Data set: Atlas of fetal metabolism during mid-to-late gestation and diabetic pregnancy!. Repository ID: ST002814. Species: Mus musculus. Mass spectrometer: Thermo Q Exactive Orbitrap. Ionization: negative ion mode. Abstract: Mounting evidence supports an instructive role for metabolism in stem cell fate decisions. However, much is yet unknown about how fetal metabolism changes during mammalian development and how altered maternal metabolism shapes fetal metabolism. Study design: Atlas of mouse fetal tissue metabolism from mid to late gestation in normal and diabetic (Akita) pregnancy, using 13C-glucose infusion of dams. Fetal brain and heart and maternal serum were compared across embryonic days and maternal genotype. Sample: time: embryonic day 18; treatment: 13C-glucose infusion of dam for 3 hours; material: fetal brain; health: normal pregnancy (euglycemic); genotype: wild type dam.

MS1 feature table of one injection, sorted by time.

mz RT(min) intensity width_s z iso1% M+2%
150.9363 15.61 8.8e3 247 - - -
182.9296 15.67 3.3e4 24 - - -
182.8977 15.67 2.4e4 34 - - -
334.0411 15.67 9.4e3 236 - - -
406.9001 15.73 6.5e4 219 - - -
240.0209 15.73 9.8e3 254 - - -
281.2472 15.73 8.4e3 24 - - -
182.9349 15.78 5.1e4 31 - - -
158.9743 15.78 2.6e4 301 - - -
132.9825 15.78 2.5e4 260 - - -
184.9310 15.78 1.7e4 31 - - -
174.9727 15.78 9.6e3 254 - - -
166.0291 15.78 8.6e3 264 - - -
143.9138 15.90 1.1e5 21 - - -
123.9447 15.90 7.6e4 24 - - -
105.9342 15.90 5.3e4 24 - - -
99.9240 15.90 1.3e4 21 - - -
377.1400 16.07 9.7e3 250 - - -
350.8925 16.07 9.1e3 174 - - -
182.9962 16.13 2.3e4 110 - - -
206.0451 16.18 9.0e4 314 - - -
268.0697 16.18 3.4e4 271 - - -
414.8427 16.18 2.3e4 177 - - -
392.8612 16.18 2.0e4 181 - - -
172.9749 16.18 1.9e4 274 - - -
407.8996 16.18 1.6e4 209 1 44 -
190.9171 16.18 1.1e4 247 - - -
166.0761 16.18 8.6e3 295 - - -
253.0790 16.18 8.2e3 118 - - -
142.9614 16.24 2.0e4 295 - - -
188.9528 16.24 1.8e4 264 - - -
184.9886 16.24 1.5e4 76 - - -
288.0688 16.24 1.3e4 201 - - -
232.9355 16.24 1.3e4 216 - - -
388.8516 16.24 1.1e4 187 - - -
248.0786 16.24 9.6e3 261 - - -
253.0849 16.24 9.5e3 96 - - -
394.8572 16.24 8.8e3 134 - - -
371.9637 16.24 8.4e3 27 - - -
148.9601 16.30 2.4e4 264 - - -
152.9817 16.30 2.3e4 198 - - -
182.9556 16.35 6.5e4 125 - - -
154.9579 16.35 4.9e4 212 - - -
251.9457 16.35 2.2e4 191 - - -
198.9478 16.35 1.4e4 183 - - -
156.9470 16.35 1.3e4 244 - - -
76.9897 16.35 1.3e4 308 - - -
276.9248 16.35 1.3e4 138 - - -
328.9232 16.41 1.3e5 216 - - -
234.9311 16.41 1.5e4 284 - - -
330.9201 16.41 1.3e4 184 - - -
94.9887 16.41 9.5e3 120 - - -
182.9377 16.47 3.0e4 24 - - -
312.9087 16.47 1.1e4 167 - - -
182.9295 16.53 3.2e4 24 - - -
256.8891 16.53 1.3e4 257 - - -
270.8916 16.53 1.1e4 173 - - -
315.8835 16.53 1.1e4 205 - - -
328.8857 16.58 9.9e3 183 - - -
154.9704 16.64 2.6e4 155 - - -
252.9423 16.64 2.2e4 194 - - -
166.0600 16.64 8.7e3 158 - - -
255.9172 16.70 1.6e4 194 - - -
216.9142 16.70 1.0e4 291 - - -
356.8652 16.70 9.0e3 183 - - -
183.0272 16.75 4.2e4 55 - - -
336.8661 16.75 2.1e4 226 - - -
372.8742 16.75 1.7e4 195 - - -
292.9148 16.75 1.5e4 138 - - -
165.9416 16.75 1.3e4 304 - - -
212.9488 16.81 1.9e4 184 - - -
232.9480 16.81 1.5e4 149 - - -
314.8843 16.87 6.9e4 205 - - -
172.9686 16.93 1.9e5 222 - - -
182.8981 16.93 2.8e4 52 - - -
176.9342 16.93 1.6e4 321 - - -
447.9935 16.93 1.2e4 212 - - -
173.9683 16.93 1.2e4 208 - - -
138.9811 16.93 1.1e4 208 - - -
316.8803 16.93 9.2e3 163 - - -
181.9570 16.98 1.5e4 291 - - -
370.8505 16.98 8.6e3 75 - - -
168.9594 17.04 2.9e4 187 - - -
329.9226 17.04 2.2e4 195 - - -
296.8808 17.04 1.4e4 124 - - -
182.9400 17.04 1.1e4 35 - - -
370.8910 17.04 8.9e3 169 - - -
254.9177 17.10 1.3e5 208 - - -
156.9065 17.10 2.4e4 45 - - -
238.8890 17.10 1.2e4 45 - - -
256.9145 17.10 1.1e4 205 - - -
182.9373 17.15 2.8e4 17 - - -
118.0073 17.15 1.4e4 211 - - -
299.8620 17.15 1.2e4 17 - - -
160.9082 17.15 8.9e3 24 - - -
158.9070 17.15 8.4e3 21 - - -
140.9638 17.21 1.3e5 305 1 13 -
354.8766 17.21 4.8e4 219 - - -
192.9742 17.21 2.0e4 166 - - -
156.9413 17.33 1.3e5 301 - - -
280.9040 17.33 2.4e4 281 - - -
194.9627 17.33 1.5e4 130 - - -
142.9943 17.33 9.4e3 113 - - -
182.9345 17.39 4.9e4 93 - - -
94.9687 17.39 9.0e3 96 - - -
194.9507 17.45 1.1e5 200 - - -
222.9135 17.45 9.9e4 285 - - -
258.9465 17.45 1.6e4 83 - - -
320.8891 17.45 1.3e4 134 - - -
346.8752 17.45 1.1e4 83 - - -
238.8899 17.45 1.1e4 38 - - -
304.9186 17.45 9.1e3 201 - - -
354.0401 17.45 8.9e3 120 - - -
294.9100 17.50 3.9e4 162 - - -
276.8998 17.50 2.1e4 197 - - -
254.9296 17.50 1.7e4 162 - - -
316.0430 17.50 1.3e4 285 - - -
231.9137 17.50 8.8e3 120 - - -
290.0277 17.56 4.8e4 281 - - -
288.8937 17.56 2.0e4 222 - - -
189.9569 17.56 2.0e4 288 - - -
224.9463 17.56 1.3e4 281 - - -
332.8717 17.56 1.0e4 27 - - -
240.8882 17.56 9.3e3 62 - - -
272.0173 17.62 2.8e4 298 - - -
460.8401 17.62 1.4e4 66 - - -
300.9029 17.62 1.4e4 120 - - -
109.0390 17.62 1.1e4 124 - - -
180.9564 17.68 1.2e5 291 - - -
316.8914 17.68 1.9e4 55 - - -
298.9387 17.68 1.3e4 41 - - -
227.9143 17.68 1.1e4 48 - - -
282.9044 17.68 1.1e4 288 - - -
294.9221 17.68 9.5e3 76 - - -
200.9400 17.73 1.4e4 308 - - -
234.9557 17.73 1.1e4 65 - - -
120.9947 17.73 9.4e3 197 - - -
299.8858 17.73 8.4e3 31 - - -
204.9116 17.79 9.7e4 76 - - -
234.9433 17.79 5.2e4 69 - - -
376.8584 17.79 3.3e4 120 - - -
206.9357 17.79 2.1e4 62 - - -
260.9223 17.79 1.8e4 62 - - -
342.8709 17.79 1.7e4 55 - - -
442.8285 17.79 1.1e4 34 - - -
156.9502 17.79 9.8e3 76 - - -
271.9064 17.79 9.3e3 48 - - -
312.0095 17.85 7.0e4 59 - - -
224.9141 17.85 4.8e4 90 - - -
229.9492 17.85 1.3e4 48 - - -
280.8962 17.85 1.2e4 17 - - -
344.8511 17.85 9.8e3 76 - - -
163.0597 17.85 9.2e3 100 - - -
246.9284 17.90 1.3e5 59 1 12 16
328.8771 17.90 6.2e4 45 - - -
300.9150 17.90 4.1e4 45 - - -
264.9069 17.90 3.5e4 48 - - -
306.8957 17.90 2.5e4 52 - - -
426.8525 17.90 2.4e4 34 - - -
288.8852 17.90 2.3e4 65 - - -
247.9104 17.90 1.5e4 45 - - -
382.8632 17.90 1.4e4 45 - - -
348.8720 17.90 1.1e4 24 - - -
355.9990 17.90 1.1e4 65 - - -
200.9556 17.96 1.3e5 83 - - -
266.9277 17.96 1.1e5 55 - - -
310.8760 17.96 7.3e4 45 - - -
312.9001 17.96 7.2e4 45 1 31 -
377.9807 17.96 5.2e4 48 - - -
394.8481 17.96 5.0e4 31 - - -
143.9137 17.96 4.5e4 17 - - -
352.8920 17.96 4.1e4 45 - - -
262.9065 17.96 3.9e4 59 - - -
123.9446 17.96 3.4e4 17 - - -
388.8629 17.96 2.6e4 17 - - -
448.8346 17.96 2.5e4 31 - - -
330.8788 17.96 2.3e4 34 - - -
286.9211 17.96 2.1e4 38 - - -
368.8666 17.96 1.6e4 31 - - -
454.8372 17.96 1.4e4 24 - - -
386.8604 17.96 1.3e4 34 - - -
330.9116 17.96 1.2e4 267 - - -
253.0790 17.96 9.8e3 86 - - -
332.8992 18.01 6.8e4 24 - - -
291.8937 18.01 6.8e4 20 - - -
250.9191 18.01 5.7e4 24 - - -
306.9200 18.01 5.3e4 24 - - -
418.8637 18.01 4.5e4 27 - - -
434.8398 18.01 3.8e4 27 - - -
370.8706 18.01 3.5e4 24 - - -
378.8713 18.01 3.2e4 27 - - -
283.9048 18.01 3.0e4 27 - - -
436.8422 18.01 2.9e4 24 - - -
338.8825 18.01 2.9e4 14 - - -
239.9280 18.01 2.5e4 21 - - -
500.8103 18.01 2.5e4 21 - - -
417.9732 18.01 2.4e4 31 - - -
318.8863 18.01 2.3e4 24 - - -
483.9442 18.01 1.7e4 21 - - -
527.9701 18.01 1.2e4 21 - - -
